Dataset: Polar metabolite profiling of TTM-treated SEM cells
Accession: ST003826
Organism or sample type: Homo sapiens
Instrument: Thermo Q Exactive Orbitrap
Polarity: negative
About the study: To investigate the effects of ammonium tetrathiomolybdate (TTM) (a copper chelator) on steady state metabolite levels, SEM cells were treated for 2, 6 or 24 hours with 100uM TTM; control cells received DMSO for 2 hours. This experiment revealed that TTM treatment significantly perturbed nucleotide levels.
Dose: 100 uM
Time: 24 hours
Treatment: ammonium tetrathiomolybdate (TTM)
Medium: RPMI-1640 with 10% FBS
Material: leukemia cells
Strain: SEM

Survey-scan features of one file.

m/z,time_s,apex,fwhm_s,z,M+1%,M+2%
401.123,449,7.6e5,23,-,-,-
201.981,449,3.9e5,7,-,-,-
291.082,449,3.0e5,10,-,-,-
296.062,450,9.8e5,16,-,-,-
378.115,450,5.9e5,12,-,-,-
376.057,450,3.3e5,8,-,-,-
146.024,450,2.7e5,7,-,-,-
213.040,451,2.8e6,21,-,-,-
292.067,451,2.1e6,16,-,-,-
287.040,451,1.7e6,17,-,-,-
186.040,451,1.2e6,16,-,-,-
197.009,451,1.1e6,18,-,-,-
208.993,451,1.0e6,21,-,-,-
353.072,451,6.7e5,17,-,-,-
329.051,451,6.6e5,32,-,-,-
286.056,451,6.3e5,20,-,-,-
194.993,451,6.2e5,10,-,-,-
274.056,451,5.5e5,29,-,-,-
354.067,451,5.4e5,16,-,-,-
132.019,451,5.3e5,29,-,-,-
333.045,451,5.2e5,12,-,-,-
458.901,451,5.1e5,25,-,-,-
324.065,451,3.8e5,17,-,-,-
360.093,451,3.7e5,17,-,-,-
200.028,451,3.5e5,15,-,-,-
338.018,451,3.2e5,13,-,-,-
312.968,451,2.9e5,9,-,-,-
328.067,451,2.9e5,14,-,-,-
363.996,451,2.9e5,9,-,-,-
297.008,452,2.4e6,22,-,-,-
171.997,452,9.0e5,16,-,-,-
251.040,452,8.6e5,18,-,-,-
406.067,452,8.4e5,10,-,-,-
616.086,452,7.2e5,20,-,-,-
426.033,452,7.0e5,20,-,-,-
164.986,452,6.1e5,24,-,-,-
286.970,452,4.9e5,18,-,-,-
248.077,452,4.4e5,13,-,-,-
289.036,452,3.8e5,16,-,-,-
347.042,452,3.6e5,24,-,-,-
